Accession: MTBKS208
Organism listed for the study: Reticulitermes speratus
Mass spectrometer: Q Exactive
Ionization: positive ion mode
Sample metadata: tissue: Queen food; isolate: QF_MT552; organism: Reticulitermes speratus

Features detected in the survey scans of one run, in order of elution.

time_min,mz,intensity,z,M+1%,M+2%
12.30,430.2435,4.7e4,-,-,-
12.30,348.1656,4.6e4,-,-,-
12.34,496.3845,8.3e4,-,-,-
12.36,287.2367,5.0e4,-,-,-
12.36,550.3225,4.8e4,-,-,-
12.36,357.2359,4.6e4,-,-,-
12.36,407.2793,4.6e4,-,-,-
12.36,316.0020,4.3e4,-,-,-
12.36,374.2901,4.2e4,-,-,-
12.36,558.4016,4.1e4,-,-,-
12.39,223.1485,1.2e5,-,-,-
12.39,357.3001,1.1e5,-,-,-
12.39,304.3000,8.7e4,-,-,-
12.39,511.8295,7.8e4,-,-,-
12.39,392.3369,7.7e4,-,-,-
12.39,350.3054,5.7e4,-,-,-
12.39,349.9973,5.3e4,-,-,-
12.42,614.4478,8.4e4,-,-,-
12.46,318.9433,1.4e5,-,-,-
12.46,331.9737,1.2e5,-,-,-
12.46,271.9165,1.2e5,-,-,-
12.46,358.9957,1.1e5,-,-,-
12.46,388.8437,7.1e4,-,-,-
12.46,732.5478,6.6e4,-,-,-
12.46,317.9852,6.2e4,-,-,-
12.46,261.9588,4.5e4,-,-,-
12.50,555.8541,1.8e5,-,-,-
12.50,247.9432,1.3e5,-,-,-
12.50,330.9154,1.1e5,-,-,-
12.50,468.8454,6.8e4,-,-,-
12.50,402.3215,4.7e4,-,-,-
12.53,570.4210,1.5e5,1,28,-
12.53,228.2322,1.0e5,-,-,-
12.53,356.2790,4.3e4,-,-,-
12.53,259.9659,4.2e4,-,-,-
12.56,287.0740,5.6e4,-,-,-
12.59,526.3949,2.1e5,-,-,-
12.59,688.5206,7.2e4,-,-,-
12.62,496.3401,1.0e5,-,-,-
12.62,452.3585,7.7e4,-,-,-
12.62,304.2972,6.5e4,-,-,-
12.65,299.2581,8.3e4,-,-,-
12.65,287.2381,6.9e4,-,-,-
12.65,399.2717,5.9e4,-,-,-
12.69,359.2795,1.2e5,-,-,-
12.69,644.4949,7.6e4,-,-,-
12.69,224.1857,7.4e4,-,-,-
12.69,377.2898,7.2e4,-,-,-
12.69,444.4049,4.3e4,-,-,-
12.69,415.3417,4.2e4,-,-,-
12.73,482.3689,2.7e5,1,30,-
12.73,400.2727,2.5e5,-,-,-
12.73,328.9150,2.1e5,-,-,-
12.73,332.9594,1.9e5,-,-,-
12.73,289.9898,1.7e5,-,-,-
12.73,312.9430,1.6e5,-,-,-
12.73,271.9164,1.2e5,-,-,-
12.73,331.9737,9.9e4,-,-,-
12.73,318.9433,9.3e4,-,-,-
12.73,388.8436,4.7e4,-,-,-
12.73,335.2220,4.5e4,-,-,-
12.73,243.0427,4.4e4,-,-,-
12.76,320.3161,8.7e4,-,-,-
12.76,330.9154,7.0e4,-,-,-
12.79,399.3583,5.3e4,-,-,-
12.79,388.2329,4.5e4,-,-,-
12.79,326.3050,4.3e4,-,-,-
12.83,600.4685,1.1e5,-,-,-
12.83,278.2477,6.5e4,-,-,-
12.89,570.4578,6.3e4,-,-,-
12.89,304.2767,6.1e4,-,-,-
12.89,474.2699,4.8e4,-,-,-
12.92,304.1931,1.1e5,-,-,-
12.92,304.2978,8.3e4,-,-,-
12.92,345.0180,6.5e4,-,-,-
12.96,556.4417,1.7e5,-,-,-
12.96,408.3320,5.4e4,-,-,-
12.96,462.2327,4.5e4,-,-,-
12.96,488.0875,4.3e4,-,-,-
12.99,527.8592,1.9e5,-,-,-
12.99,397.1915,1.2e5,-,-,-
12.99,378.9778,9.8e4,-,-,-
12.99,433.2741,5.9e4,-,-,-
12.99,287.2369,5.8e4,-,-,-
12.99,331.9154,5.2e4,-,-,-
12.99,304.2819,5.2e4,-,-,-
12.99,346.9383,4.8e4,-,-,-
12.99,336.9311,4.8e4,-,-,-
12.99,350.9467,4.5e4,-,-,-
13.03,387.2048,5.6e4,-,-,-
13.03,658.5106,4.6e4,-,-,-
13.06,299.2582,7.2e4,-,-,-
13.06,316.2845,7.2e4,-,-,-
13.06,255.9439,4.3e4,-,-,-
13.09,350.2900,2.5e5,1,21,-
13.09,512.4159,2.2e5,-,-,-
13.09,360.3623,8.8e4,-,-,-
13.09,301.1264,7.7e4,-,-,-
13.09,333.2632,7.6e4,-,-,-
13.09,321.2060,5.1e4,-,-,-
13.09,347.2905,4.9e4,-,-,-
13.09,343.1741,4.7e4,-,-,-
13.12,402.2849,2.4e5,1,24,-
13.12,390.3215,1.1e5,-,-,-
13.12,385.2586,9.9e4,-,-,-
13.12,285.1541,5.9e4,-,-,-
13.12,504.2808,4.5e4,-,-,-
13.15,364.3420,6.5e4,-,-,-
13.15,460.2536,4.1e4,-,-,-
13.15,398.3630,4.1e4,-,-,-
13.19,444.2990,2.7e5,1,25,18
13.19,304.2629,1.5e5,-,-,-
13.19,304.3033,1.1e5,-,-,-
13.19,289.2369,8.9e4,-,-,-
13.19,287.2049,6.9e4,-,-,-
13.22,326.3051,7.8e4,-,-,-
13.22,833.2414,7.2e4,1,80,-
13.22,614.4842,4.4e4,-,-,-
13.26,468.3897,2.8e5,1,25,-
13.26,294.1488,6.4e4,-,-,-
13.26,468.8452,5.0e4,-,-,-
13.29,350.9464,6.0e4,-,-,-
13.32,386.2210,6.1e4,-,-,-
13.32,251.0369,5.7e4,-,-,-
13.36,251.1433,1.0e5,-,-,-
13.36,392.3371,7.2e4,-,-,-
13.36,287.2375,5.8e4,-,-,-
13.39,545.8691,2.7e5,-,-,-
13.39,488.3251,2.4e5,-,-,-
13.39,555.8540,2.3e5,-,-,-
13.39,554.8697,2.2e5,-,-,-
13.39,527.8590,1.4e5,-,-,-
13.39,359.9469,1.1e5,-,-,-
13.39,378.9777,1.1e5,-,-,-
13.39,702.5364,5.2e4,-,-,-
13.39,493.2823,4.8e4,-,-,-
13.42,297.0825,9.1e4,-,-,-
13.42,445.1199,8.5e4,-,-,-
13.42,223.0634,5.0e4,-,-,-
13.46,328.9151,1.8e5,-,-,-
13.46,371.1012,1.1e5,-,-,-
13.46,318.9434,1.0e5,-,-,-
13.50,332.9593,1.2e5,-,-,-
13.50,361.9934,6.8e4,-,-,-
13.50,317.9852,4.5e4,-,-,-
13.53,532.3515,1.7e5,-,-,-
13.53,363.3105,8.8e4,-,-,-
13.56,496.3398,1.5e5,-,-,-
13.56,304.3072,1.3e5,-,-,-
13.56,432.2594,6.8e4,-,-,-
13.56,422.2899,6.5e4,-,-,-
13.56,490.3180,5.2e4,-,-,-
13.56,447.3479,4.9e4,-,-,-
13.56,252.2171,4.7e4,-,-,-
13.59,576.3774,1.0e5,-,-,-
13.59,470.1573,9.5e4,-,-,-
13.59,527.1495,5.6e4,-,-,-
13.63,522.3557,2.0e5,1,48,-
13.63,562.1526,1.2e5,-,-,-
13.63,487.1307,7.3e4,-,-,-
13.63,479.2179,6.5e4,-,-,-
13.63,441.2036,6.1e4,-,-,-
13.63,620.4040,5.8e4,-,-,-
13.63,446.1597,5.4e4,-,-,-
13.63,438.2701,4.9e4,-,-,-
13.63,496.4213,4.2e4,-,-,-
13.66,428.2321,2.5e5,-,-,-
13.66,483.2567,1.5e5,-,-,-
13.66,758.3342,1.4e5,-,-,-
13.66,431.2853,1.3e5,-,-,-
13.66,448.2001,1.3e5,1,33,-
13.66,405.2790,1.1e5,1,32,62
13.66,390.2123,1.0e5,-,-,-
13.66,309.2608,9.3e4,-,-,-
13.66,756.3785,8.3e4,-,-,-
13.66,414.3578,7.3e4,-,-,-
13.66,439.2018,6.1e4,-,-,-
13.66,788.3698,6.0e4,-,-,-
13.66,426.2336,5.1e4,-,-,-
13.66,430.3527,4.7e4,-,-,-
13.66,460.2910,4.7e4,-,-,-
13.66,304.2818,4.6e4,-,-,-
13.66,510.2912,4.5e4,-,-,-
13.66,341.1955,4.4e4,-,-,-
13.66,442.2081,4.3e4,-,-,-
13.66,438.2335,4.2e4,-,-,-
13.69,447.2629,2.5e5,1,21,-
13.69,742.3631,1.8e5,-,-,-
13.69,319.2840,1.7e5,-,-,-
13.69,706.4417,1.6e5,-,-,-
13.69,694.3870,1.5e5,-,-,-
13.69,444.1816,1.4e5,1,23,-
13.69,656.4149,1.4e5,1,41,-
13.69,680.3919,1.3e5,-,-,-
13.69,726.3989,1.1e5,-,-,-
13.69,405.1784,1.1e5,-,-,-
13.69,458.2337,9.3e4,-,-,-
13.69,395.1957,9.1e4,-,-,-
13.69,651.4388,7.2e4,-,-,-
13.69,757.3278,7.0e4,-,-,-
13.69,412.2545,6.8e4,-,-,-
13.69,404.2277,6.6e4,-,-,-
13.69,402.1812,6.4e4,-,-,-
13.69,485.2088,6.3e4,-,-,-
13.69,759.4149,5.9e4,-,-,-
13.69,679.4215,5.5e4,-,-,-
13.69,407.1734,4.3e4,-,-,-
13.69,405.2427,4.2e4,-,-,-
13.73,555.8539,2.1e5,-,-,-
13.73,443.1961,2.1e5,-,-,-
13.73,325.2347,1.4e5,-,-,-
13.73,304.3126,9.6e4,-,-,-
13.73,621.2019,8.3e4,-,-,-
13.73,533.3405,5.2e4,-,-,-
13.73,607.1504,5.2e4,-,-,-
13.73,350.3266,4.6e4,-,-,-
13.73,454.1951,4.5e4,-,-,-
13.73,418.2072,4.4e4,-,-,-
13.73,606.3482,4.2e4,-,-,-
13.76,455.1928,8.4e4,-,-,-
13.76,424.1521,6.5e4,-,-,-
13.76,546.1801,6.2e4,-,-,-
13.76,429.2355,5.8e4,-,-,-
13.80,477.2235,5.7e4,-,-,-
13.83,336.9094,4.2e4,-,-,-
13.87,278.2478,6.8e4,-,-,-
13.87,231.9709,5.8e4,-,-,-
13.87,414.3578,4.5e4,-,-,-
13.90,302.9721,8.2e4,-,-,-
13.90,316.0019,4.7e4,-,-,-
13.90,566.3175,4.4e4,-,-,-
13.93,232.0060,4.3e4,-,-,-
13.96,304.1927,1.3e5,-,-,-
13.96,265.1954,6.5e4,-,-,-
13.99,385.3313,1.1e5,-,-,-
13.99,418.3528,7.8e4,-,-,-
13.99,403.3418,7.8e4,-,-,-
13.99,304.1984,7.5e4,-,-,-
13.99,383.3156,5.7e4,-,-,-
13.99,287.2369,5.1e4,-,-,-
13.99,259.0706,4.6e4,-,-,-
14.02,304.3015,8.3e4,-,-,-
14.02,420.3685,6.8e4,-,-,-
14.02,425.3242,5.2e4,-,-,-
14.02,348.0718,4.8e4,-,-,-
14.02,367.3204,4.4e4,-,-,-
14.06,526.4316,5.6e4,-,-,-
14.06,562.3228,4.3e4,-,-,-
14.09,304.2768,7.1e4,-,-,-
14.09,345.0181,6.1e4,-,-,-
14.13,432.2955,1.0e5,-,-,-
14.13,540.3016,4.3e4,-,-,-
14.16,306.2997,2.2e5,1,19,-
14.16,480.3084,1.8e5,1,26,-
14.19,353.3525,1.9e5,-,-,-
14.19,319.2993,1.6e5,-,-,-
14.19,376.3188,1.4e5,-,-,-
14.19,304.2974,9.3e4,-,-,-
14.19,438.3790,5.2e4,-,-,-
14.22,289.2736,1.3e5,-,-,-
14.22,304.1937,1.2e5,-,-,-
14.22,259.0787,8.9e4,-,-,-
14.22,223.0636,4.2e4,-,-,-
14.25,228.1958,2.5e5,-,-,-
14.25,690.4580,1.0e5,-,-,-
14.25,242.2115,7.7e4,-,-,-
14.25,293.9615,4.7e4,-,-,-
14.25,524.3070,4.5e4,-,-,-
14.25,271.2267,4.3e4,-,-,-
14.29,304.1862,1.0e5,-,-,-
14.29,432.3686,6.9e4,-,-,-
14.29,510.2913,5.3e4,-,-,-
14.29,304.2818,4.8e4,-,-,-
14.32,317.9354,2.5e5,-,-,-
14.32,390.3215,2.4e5,1,33,22
14.32,373.9630,2.0e5,-,-,-
14.32,355.2844,1.9e5,-,-,-
14.32,393.0656,1.6e5,-,-,-
14.32,336.9311,1.6e5,-,-,-
14.32,303.8850,1.5e5,-,-,-
14.32,262.0502,1.5e5,-,-,-
14.32,223.9885,9.3e4,-,-,-
14.32,331.9158,8.6e4,-,-,-
14.32,383.3157,8.4e4,-,-,-
14.32,401.3267,6.2e4,-,-,-
14.32,364.9619,5.9e4,-,-,-
14.32,320.9441,4.7e4,-,-,-
14.32,390.2487,4.4e4,-,-,-
14.32,281.0999,4.3e4,-,-,-
14.35,418.3526,2.1e5,1,28,-
14.35,460.2539,4.2e4,-,-,-
14.35,433.8420,4.2e4,-,-,-
14.38,614.1808,6.6e4,-,-,-
14.38,357.2359,5.6e4,-,-,-
14.46,378.9779,2.8e5,-,-,-
14.46,412.3785,2.6e5,1,25,-
14.46,359.9469,2.0e5,-,-,-
14.46,332.9593,1.7e5,-,-,-
14.46,278.2478,1.5e5,-,-,-
14.46,289.9898,1.2e5,-,-,-
14.46,312.9428,1.1e5,-,-,-
14.46,336.9311,1.1e5,-,-,-
14.46,384.3470,9.9e4,-,-,-
14.46,358.9957,9.2e4,-,-,-
14.46,331.9737,8.6e4,-,-,-
14.46,330.9153,8.3e4,-,-,-
14.46,271.9164,8.1e4,-,-,-
14.46,318.9438,8.0e4,-,-,-
14.46,354.3365,6.8e4,-,-,-
14.46,243.0428,5.5e4,-,-,-
14.46,247.0865,5.2e4,-,-,-
14.46,330.0084,4.2e4,-,-,-
14.50,247.9432,9.5e4,-,-,-
14.50,336.9094,6.7e4,-,-,-
14.50,422.2900,6.1e4,-,-,-
14.53,330.9659,1.1e5,-,-,-
14.53,328.3209,5.6e4,-,-,-
14.56,357.2999,2.5e5,-,-,-
14.56,392.3369,1.1e5,-,-,-
14.56,397.2927,5.8e4,-,-,-
14.59,452.8727,4.5e4,-,-,-
14.59,244.0605,4.3e4,-,-,-
14.63,374.3027,8.1e4,-,-,-
14.63,287.2049,6.7e4,-,-,-
14.63,316.1754,5.4e4,-,-,-
14.66,335.2944,1.2e5,-,-,-
14.66,386.2899,8.8e4,-,-,-
14.66,486.3793,5.4e4,-,-,-
14.66,299.2581,4.5e4,-,-,-
14.69,508.2755,4.6e4,-,-,-
14.73,411.3219,2.2e5,-,-,-
14.73,312.9429,1.3e5,-,-,-
14.73,304.1876,9.1e4,-,-,-
14.73,388.8437,4.9e4,-,-,-
14.80,535.3550,2.0e5,-,-,-
14.80,394.3529,4.5e4,-,-,-
14.83,490.3180,4.9e4,-,-,-
14.87,280.2635,2.7e5,-,-,-
14.87,373.9628,2.2e5,-,-,-
14.87,304.2628,2.0e5,-,-,-
14.87,336.9309,2.0e5,-,-,-
14.87,350.9465,1.8e5,-,-,-
14.87,377.0187,1.8e5,-,-,-
14.87,336.9666,1.8e5,-,-,-
14.87,362.9908,1.4e5,-,-,-
14.87,392.9939,1.4e5,-,-,-
14.87,331.9154,1.2e5,-,-,-
14.87,354.9323,1.1e5,-,-,-
14.87,482.4053,7.9e4,-,-,-
14.87,348.9872,7.6e4,-,-,-
14.87,342.9672,7.3e4,-,-,-
14.87,423.7769,7.3e4,-,-,-
14.87,359.9936,6.9e4,-,-,-
14.87,402.2125,4.4e4,-,-,-
14.87,301.1654,4.4e4,-,-,-
14.87,360.2381,4.4e4,-,-,-
14.90,533.3408,5.4e4,-,-,-
14.90,279.2318,4.7e4,-,-,-
14.93,304.1993,5.8e4,-,-,-
14.93,276.1210,5.1e4,-,-,-
15.01,332.9592,1.6e5,-,-,-
15.01,289.9898,1.6e5,-,-,-
15.01,404.8163,1.1e5,-,-,-
15.01,331.9738,1.0e5,-,-,-
15.01,271.9165,9.9e4,-,-,-
15.11,358.3677,9.2e4,-,-,-
15.11,300.0246,4.5e4,-,-,-
15.11,238.0499,4.3e4,-,-,-
15.14,307.9764,5.8e4,-,-,-
15.18,304.2665,2.8e5,-,-,-
15.18,357.2999,2.2e5,1,23,-
15.18,392.3371,1.9e5,-,-,-
15.18,336.0079,1.1e5,-,-,-
15.18,287.2379,6.1e4,-,-,-
15.18,251.1851,5.9e4,-,-,-
15.18,239.1641,4.9e4,-,-,-
15.18,289.2736,4.5e4,-,-,-
15.18,834.2398,4.3e4,-,-,-
15.18,762.2183,4.2e4,-,-,-
15.21,287.0740,5.9e4,-,-,-
15.21,411.3472,4.8e4,-,-,-
15.25,304.1986,7.0e4,-,-,-
15.29,271.9165,1.1e5,-,-,-
15.29,304.2929,7.5e4,-,-,-
15.29,364.2330,5.4e4,-,-,-
15.32,247.9432,9.7e4,-,-,-
15.32,296.9652,4.7e4,-,-,-
15.36,388.8439,5.9e4,-,-,-
15.36,234.9469,4.9e4,-,-,-
15.39,297.0826,4.3e4,-,-,-
15.43,318.8868,4.9e4,-,-,-
15.43,327.9191,4.2e4,-,-,-
15.47,332.9593,1.9e5,-,-,-
15.47,312.9429,1.5e5,-,-,-
15.47,331.9738,1.4e5,-,-,-
15.47,358.9956,9.1e4,-,-,-
15.47,330.9154,8.5e4,-,-,-
15.47,228.1959,8.2e4,-,-,-
15.47,275.9382,5.3e4,-,-,-
15.47,224.0117,5.2e4,-,-,-
